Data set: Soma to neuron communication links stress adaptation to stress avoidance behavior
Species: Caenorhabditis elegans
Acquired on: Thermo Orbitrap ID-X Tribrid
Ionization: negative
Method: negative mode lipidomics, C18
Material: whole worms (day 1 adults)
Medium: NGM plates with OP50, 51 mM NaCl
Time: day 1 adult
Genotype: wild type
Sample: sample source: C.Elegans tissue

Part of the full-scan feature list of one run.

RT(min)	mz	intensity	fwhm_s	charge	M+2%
11.81	537.3459	4.4e4	9	-	-
11.84	730.5387	1.6e5	14	1	-
11.84	709.5043	7.4e4	15	-	-
11.84	397.2592	6.2e4	492	-	-
11.84	455.3738	4.8e4	40	-	-
11.86	529.4471	3.8e5	8	1	-
11.86	797.6041	1.1e5	9	-	-
11.86	811.5690	5.9e4	8	-	-
11.86	948.5932	5.8e4	14	-	-
11.89	758.5331	8.3e4	11	-	-
11.89	483.3688	5.8e4	224	-	-
11.91	762.5298	1.2e5	9	-	-
11.94	761.5327	1.5e5	9	-	-
11.94	587.4892	1.1e5	8	-	-
11.96	671.4889	3.0e5	9	1	-
11.96	950.6088	1.3e5	15	1	-
11.96	295.1550	4.8e4	24	-	-
11.96	573.3277	4.7e4	18	-	-
11.99	796.5099	1.0e5	8	-	-
11.99	424.3792	7.5e4	9	-	-
11.99	455.3010	4.8e4	32	-	-
11.99	257.2120	4.7e4	64	-	-
11.99	469.3168	4.5e4	94	-	-
12.02	808.5490	2.8e5	9	1	19
12.02	743.5415	1.4e5	5	-	-
12.02	755.5423	5.5e4	6	-	-
12.02	474.2860	5.2e4	21	-	-
12.02	507.2444	5.2e4	46	-	-
12.02	415.3062	4.8e4	35	-	-
12.02	383.3164	4.4e4	40	-	-
12.04	1486.0845	7.6e4	6	1	-
12.04	503.2131	4.6e4	24	-	-
12.04	409.2957	4.5e4	34	-	-
12.04	284.1219	4.4e4	15	-	-
12.07	605.3178	4.9e4	27	-	-
12.09	1482.0546	1.2e5	8	1	-
12.09	962.6090	5.2e4	17	-	-
12.09	474.2424	4.5e4	49	-	-
12.12	822.5261	1.9e5	15	1	-
12.12	376.1691	4.9e4	140	-	-
12.12	353.3058	4.6e4	41	-	-
12.14	585.4849	1.0e5	8	-	-
12.14	1474.0858	7.5e4	8	-	-
12.14	522.4885	6.9e4	6	-	-
12.14	838.5957	5.3e4	6	-	-
12.17	764.5224	2.3e5	9	1	-
12.17	784.5105	7.6e4	12	1	-
12.17	477.3064	4.4e4	14	-	-
12.19	780.5539	1.3e5	11	1	-
12.19	349.1864	5.6e4	14	-	-
12.22	772.5490	7.4e4	18	-	-
12.22	614.5363	5.7e4	6	-	-
12.22	818.5689	4.6e4	6	-	-
12.24	365.2671	6.5e4	11	-	-
12.27	796.5102	1.0e5	8	-	-
12.27	700.3731	1.0e5	9	-	-
12.27	820.5495	7.4e4	8	-	-
12.27	332.1430	7.2e4	30	-	-
12.27	521.2602	5.4e4	29	-	-
12.27	433.1712	4.9e4	17	-	-
12.30	792.5536	1.7e5	8	1	-
12.30	892.6059	1.6e5	11	1	-
12.30	645.2949	9.3e4	6	-	-
12.30	409.3320	5.2e4	91	-	-
12.30	389.2541	4.7e4	53	-	-
12.30	402.2211	4.7e4	34	-	-
12.32	1486.0856	1.6e5	9	1	53
12.32	778.5384	1.2e5	11	1	-
12.32	748.5278	8.4e4	14	1	-
12.32	270.2154	5.0e4	32	-	-
12.37	784.5488	2.9e5	9	1	-
12.37	788.5437	2.6e5	11	1	-
12.37	816.5754	1.9e5	12	1	-
12.37	758.5333	1.1e5	14	1	-
12.37	339.2174	4.9e4	46	-	-
12.40	728.5230	4.0e5	9	1	-
12.42	912.5935	3.4e5	17	1	-
12.42	657.5308	1.4e5	8	-	-
12.42	787.5488	7.6e4	8	-	-
12.42	300.1532	5.9e4	227	-	-
12.42	850.5587	5.8e4	9	-	-
12.42	261.1706	5.1e4	155	-	-
12.42	448.2266	4.9e4	50	-	-
12.42	545.3328	4.7e4	49	-	-
12.45	674.5209	4.8e4	8	-	-
12.47	794.5697	3.7e5	9	1	17
12.47	894.6218	2.5e5	9	1	-
12.47	443.4104	1.9e5	8	-	-
12.47	760.5275	1.8e5	9	1	-
12.47	676.4916	1.4e5	8	1	-
12.47	833.5660	1.0e5	17	1	-
12.47	767.6035	9.3e4	8	-	-
12.47	314.0777	5.3e4	8	-	-
12.47	878.5904	5.3e4	11	-	-
12.47	427.3426	4.8e4	15	-	-
12.50	313.0784	3.0e5	9	-	-
12.50	297.0471	1.1e5	9	-	-
12.50	360.1742	7.5e4	557	-	-
12.50	529.4472	7.1e4	6	-	-
12.50	810.5608	6.0e4	11	-	-
12.50	309.1343	5.2e4	32	-	-
12.50	401.2905	5.0e4	23	-	-
12.50	373.2592	4.7e4	27	-	-
12.50	367.1759	4.6e4	49	-	-
12.52	723.5203	2.5e5	9	1	-
12.52	806.5693	1.8e5	9	1	-
12.52	826.5594	1.3e5	9	1	-
12.52	531.2445	6.0e4	43	-	-
12.52	387.2748	5.7e4	84	-	-
12.52	371.1344	5.0e4	8	-	-
12.55	375.1657	2.4e5	979	-	-
12.55	473.2833	1.6e5	250	1	-
12.55	459.2960	6.2e4	306	-	-
12.55	420.2316	5.3e4	98	-	-
12.55	485.2023	5.0e4	9	-	-
12.57	443.2472	3.9e5	12	1	-
12.57	475.2544	1.9e5	580	1	-
12.57	843.5938	1.5e5	12	-	-
12.57	764.5587	1.3e5	6	-	-
12.57	387.2384	8.4e4	411	-	-
12.57	435.2596	7.0e4	199	-	-
12.57	415.2698	6.9e4	110	-	-
12.57	301.0927	6.3e4	87	-	-
12.57	289.9926	5.9e4	72	-	-
12.57	521.2602	5.5e4	38	-	-
12.57	349.1865	5.4e4	37	-	-
12.57	543.2808	5.3e4	120	-	-
12.57	603.3021	4.9e4	52	-	-
12.57	469.2440	4.6e4	37	-	-
12.60	709.5509	3.2e5	9	1	-
12.60	808.5491	2.8e5	9	1	-
12.60	535.2758	1.3e5	113	-	-
12.60	792.5751	1.2e5	9	1	-
12.60	395.3163	7.6e4	403	-	-
12.60	863.5645	7.0e4	17	-	-
12.60	399.3112	6.7e4	38	-	-
12.60	575.3436	6.4e4	143	-	-
12.60	443.3011	5.5e4	59	-	-
12.60	603.3387	5.4e4	32	-	-
12.60	497.3844	5.3e4	15	-	-
12.60	455.3011	5.2e4	21	-	-
12.60	302.1689	5.1e4	41	-	-
12.60	280.2361	5.1e4	73	-	-
12.60	563.3071	5.0e4	70	-	-
12.60	477.3065	4.7e4	20	-	-
12.60	389.1449	4.5e4	15	-	-
12.63	820.6155	2.6e5	8	1	-
12.63	864.6109	1.6e5	11	1	-
12.63	917.6015	1.1e5	6	-	-
12.63	565.2866	4.9e4	12	-	-
12.63	437.2026	4.7e4	29	-	-
12.63	401.1449	4.7e4	17	-	-
12.63	473.3114	4.5e4	14	-	-
12.63	513.3793	4.4e4	14	-	-
12.65	798.5641	1.4e5	11	1	-
12.65	346.1585	6.4e4	148	-	-
12.65	311.1135	6.1e4	212	-	-
12.65	507.2445	5.7e4	38	-	-
12.65	561.3279	5.6e4	102	-	-
12.65	483.3323	5.2e4	149	-	-
12.65	411.2021	5.1e4	17	-	-
12.65	331.2125	5.0e4	52	-	-
12.65	509.2602	4.9e4	35	-	-
12.65	439.3061	4.5e4	117	-	-
12.65	587.3070	4.4e4	65	-	-
12.68	551.2709	4.9e4	29	-	-
12.68	465.2339	4.8e4	41	-	-
12.68	577.3227	4.5e4	61	-	-
12.70	720.3545	1.0e5	9	-	-
12.70	822.5262	7.3e4	11	-	-
12.70	605.3178	4.8e4	64	-	-
12.73	685.5617	1.5e5	9	1	-
12.73	786.5643	1.4e5	9	1	-
12.73	962.6089	1.3e5	8	-	-
12.73	257.2396	5.2e4	76	-	-
12.75	848.5410	1.2e5	9	-	-
12.75	760.5491	7.4e4	20	-	-
12.75	784.5101	5.8e4	6	-	-
12.75	395.1919	5.6e4	30	-	-
12.78	821.6379	6.0e4	6	-	-
12.80	894.6216	2.9e5	11	1	-
12.80	257.2121	5.0e4	46	-	-
12.83	499.2545	6.2e4	349	-	-
12.83	334.1587	5.2e4	69	-	-
12.83	647.4890	4.8e4	9	-	-
12.85	788.5435	3.8e5	11	1	-
12.85	722.5124	1.7e5	9	-	-
12.85	859.6157	6.0e4	9	-	-
12.85	710.5123	4.6e4	8	-	-
12.88	810.5260	3.6e5	11	1	-
12.88	427.2334	7.8e4	107	-	-
12.88	309.2797	4.4e4	17	-	-
12.90	663.5333	2.7e5	9	1	36
12.90	1357.0870	1.7e5	6	1	-
12.90	705.3162	1.5e5	27	1	-
12.90	627.5556	1.4e5	9	-	-
12.90	773.6140	1.4e5	11	1	-
12.90	787.5388	1.3e5	8	-	-
12.90	1458.0536	1.2e5	8	-	-
12.90	749.5929	1.2e5	8	1	-
12.90	673.5623	1.1e5	6	-	-
12.90	772.5097	7.5e4	9	-	-
12.90	434.2110	6.6e4	285	-	-
12.93	769.5803	2.2e5	9	1	-
12.93	645.2953	1.2e5	26	-	-
12.93	741.5491	9.1e4	9	-	-
12.93	335.1710	7.2e4	110	-	-
12.96	850.5957	2.4e5	9	1	-
12.96	815.6611	2.0e5	8	1	-
12.96	393.2126	5.3e4	76	-	-
12.98	736.5282	2.7e5	9	1	-
12.98	760.5280	2.2e5	9	1	-
12.98	615.4839	1.3e5	9	-	-
12.98	365.2674	5.2e4	30	-	-
13.01	819.6223	3.0e5	9	1	-
13.01	771.5176	7.1e4	8	-	-
13.01	409.2956	4.9e4	94	-	-
13.03	938.6091	1.9e5	9	1	-
13.03	792.5752	1.1e5	9	-	-
13.03	784.5120	9.8e4	9	-	-
13.03	743.5425	6.0e4	6	-	-
13.06	685.5620	1.1e5	8	-	-
13.06	599.5005	6.9e4	6	-	-
13.06	536.5040	6.8e4	8	-	-
13.06	290.1325	5.6e4	122	-	-
13.08	746.5334	1.3e5	9	1	-
13.08	573.2914	7.8e4	55	-	-
13.08	483.3688	4.8e4	52	-	-
13.11	772.5490	2.3e5	9	1	-
13.11	780.5539	9.5e4	8	-	-
13.11	1488.1003	9.1e4	9	1	-
13.11	413.2541	7.2e4	668	-	-
13.11	485.3116	6.0e4	285	-	-
13.11	471.2960	5.3e4	128	-	-
13.11	474.2423	5.1e4	62	-	-
13.11	810.5644	4.7e4	6	-	-
13.11	416.2004	4.4e4	47	-	-
13.13	495.4779	2.7e5	11	1	-
13.13	880.6060	2.1e5	11	-	-
13.16	806.5695	1.9e5	9	1	-
13.16	844.5534	9.9e4	9	1	-
13.16	770.5677	7.0e4	18	-	-
13.16	415.3061	5.5e4	96	-	-
13.18	928.6161	4.5e4	18	-	-
13.21	280.2362	5.1e4	46	-	-
13.21	373.2592	4.5e4	8	-	-
13.23	847.5812	5.9e4	24	-	-
13.23	792.5540	5.1e4	11	-	-
13.26	527.5041	3.8e5	8	1	-
13.26	718.3140	1.9e5	9	1	-
13.26	766.5383	1.5e5	12	1	-
13.26	710.5123	9.8e4	6	-	-
13.29	926.6091	3.0e5	21	1	-
13.29	685.5044	2.4e5	12	-	-
13.29	699.5774	2.1e5	9	1	-
13.29	397.2956	5.2e4	166	-	-
13.31	859.6502	2.0e5	8	1	-
13.31	455.3011	4.5e4	15	-	-
13.34	822.5256	7.0e4	9	-	-
13.34	367.1759	5.8e4	47	-	-
13.34	503.2131	4.6e4	11	-	-
13.36	725.5313	2.6e5	9	1	-
13.36	810.5259	2.1e5	14	-	-
13.36	437.2387	4.4e4	17	-	-
13.39	635.4889	6.7e4	12	-	-
13.39	774.5620	5.7e4	14	-	-
13.39	545.3329	5.4e4	41	-	-
13.41	851.6483	2.8e5	11	1	-
13.41	449.3611	9.4e4	8	-	-
13.41	438.3950	6.3e4	6	-	-
13.44	485.2753	5.0e4	31	-	-
13.46	894.6219	1.5e5	11	1	-
13.46	365.2671	7.8e4	21	-	-
13.46	845.6362	6.2e4	9	-	-
13.46	416.2367	5.7e4	18	-	-
13.46	727.5276	5.5e4	8	-	-
13.46	748.5494	5.5e4	6	-	-
13.46	742.5390	5.0e4	6	-	-
13.46	321.1917	5.0e4	113	-	-
13.46	706.3182	4.8e4	6	-	-
13.49	860.5413	1.2e5	8	-	-
13.49	258.1062	5.1e4	34	-	-
13.51	589.2863	4.8e4	12	-	-
13.54	596.5257	3.9e5	9	1	-
13.54	782.5697	3.2e5	9	1	-
13.54	736.5280	3.0e5	8	1	-
13.54	772.5488	2.7e5	9	1	-
13.54	673.5043	1.5e5	27	1	-
13.54	437.3056	8.6e4	6	-	-
13.54	698.5121	8.1e4	9	-	-
13.54	798.5641	7.0e4	12	-	-
13.54	395.1918	5.5e4	38	-	-
13.57	792.5539	1.9e5	9	1	-
13.57	744.5544	1.6e5	12	1	-
13.57	836.5416	1.4e5	9	1	-
13.57	828.5751	5.9e4	6	-	-
13.59	906.6216	3.0e5	11	1	19
13.62	628.5521	2.8e5	9	1	-
13.62	810.5643	2.3e5	12	1	-
13.62	848.5411	1.5e5	9	1	-
13.64	723.5201	6.0e4	9	-	-
13.64	852.5723	4.8e4	8	-	-
13.67	699.5198	2.9e5	11	-	-
13.67	776.5801	2.8e5	9	1	-
13.67	710.3136	2.4e5	9	1	-
13.67	713.2881	1.8e5	8	1	-
13.67	952.6245	1.2e5	9	1	-
13.69	626.5361	2.8e5	9	1	-
13.69	566.5150	1.6e5	8	1	-
13.72	762.5433	3.2e5	9	1	-
13.72	416.0217	4.8e4	11	-	-
13.74	774.5435	2.9e5	9	1	-
13.74	964.6242	1.6e5	8	1	-
13.74	347.2072	8.1e4	381	-	-
13.74	427.3425	6.1e4	140	-	-
13.74	712.5258	6.0e4	12	-	-
13.74	478.2735	5.1e4	8	-	-
13.77	782.5690	2.0e5	8	-	-
13.77	700.5256	1.6e5	27	1	-
13.77	301.0927	6.0e4	116	-	-
13.77	274.1012	5.8e4	85	-	-
13.77	473.2025	5.7e4	338	-	-
13.77	491.2130	5.5e4	46	-	-
13.77	411.2385	5.0e4	11	-	-
13.77	503.2129	5.0e4	24	-	-
13.77	688.4784	4.5e4	6	-	-
13.77	479.2495	4.4e4	52	-	-
13.79	1498.0645	2.1e5	8	1	-
13.79	661.5044	1.3e5	17	-	-
13.79	759.5168	9.8e4	8	-	-
13.79	688.5287	8.7e4	8	-	-
13.79	738.5442	7.7e4	6	-	-
13.79	507.2444	5.6e4	72	-	-
13.79	561.3277	5.5e4	30	-	-
13.79	499.3638	4.6e4	15	-	-
13.79	367.1758	4.6e4	15	-	-
13.82	939.6643	1.1e5	8	1	-
13.82	411.2020	7.2e4	20	-	-
13.82	395.3163	6.1e4	180	-	-
13.82	270.2154	5.0e4	40	-	-
13.82	281.1030	4.8e4	126	-	-
13.82	446.2474	4.5e4	46	-	-
13.84	1466.0587	1.9e5	6	1	-
13.84	419.2646	8.7e4	460	-	-
13.84	515.2494	7.3e4	38	-	-
13.84	465.2337	7.2e4	41	-	-
13.84	711.5202	6.2e4	15	-	-
13.84	429.2854	6.0e4	443	-	-
13.84	399.3111	5.2e4	29	-	-
13.87	415.1970	2.1e5	667	-	-
13.87	415.2334	2.1e5	720	-	-
13.87	1492.0736	1.2e5	6	1	-
13.87	358.1949	6.4e4	469	-	-
13.87	476.2579	5.3e4	62	-	-
13.87	545.3326	5.2e4	58	-	-
13.87	451.2544	5.1e4	9	-	-
13.87	587.3068	4.4e4	37	-	-
13.90	629.4994	2.3e5	9	1	-
13.90	545.4572	2.1e5	11	1	-
13.90	515.2858	1.0e5	32	-	-
13.90	575.3072	8.3e4	277	-	-
13.90	353.3057	5.6e4	177	-	-
13.90	467.3374	5.5e4	29	-	-
13.90	404.2004	5.2e4	128	-	-
13.90	469.2440	5.1e4	73	-	-
13.92	533.2602	1.1e5	29	-	-
13.92	1434.0543	1.1e5	11	1	-
13.92	475.2181	1.0e5	372	-	-
13.92	487.2909	9.4e4	27	-	-
13.92	800.5805	9.2e4	9	-	-
13.92	295.1186	7.1e4	170	-	-
13.92	455.2284	7.0e4	472	-	-
13.92	455.3374	7.0e4	29	-	-
13.92	515.3222	6.3e4	137	-	-
13.92	513.2702	5.9e4	146	-	-
13.92	448.2267	4.8e4	49	-	-
13.92	373.2592	4.5e4	34	-	-
13.95	1486.0853	3.1e5	9	1	50
13.95	1460.0695	3.0e5	11	1	51
13.95	419.2283	2.2e5	588	-	-
13.95	798.5258	1.5e5	18	1	-
13.95	491.2494	1.3e5	685	-	-
13.95	623.4887	7.8e4	18	-	-
13.95	474.2862	6.0e4	70	-	-
13.95	485.3116	5.1e4	17	-	-
13.95	389.2541	5.1e4	47	-	-
13.95	557.2965	5.0e4	12	-	-
13.95	575.2707	4.8e4	20	-	-
13.97	772.5487	3.7e5	9	1	-
13.97	824.5411	3.5e5	14	1	-
13.97	433.2076	2.5e5	790	-	-
13.97	774.5650	2.1e5	11	1	-
13.97	798.5633	1.6e5	12	1	-
13.97	473.2746	1.1e5	30	-	-
13.97	713.5566	9.8e4	6	-	-
13.97	1490.1153	9.2e4	9	1	-
13.97	431.2647	7.2e4	466	-	-
13.97	559.3487	7.1e4	12	-	-
13.97	573.3277	5.4e4	29	-	-
13.97	439.3061	5.3e4	76	-	-
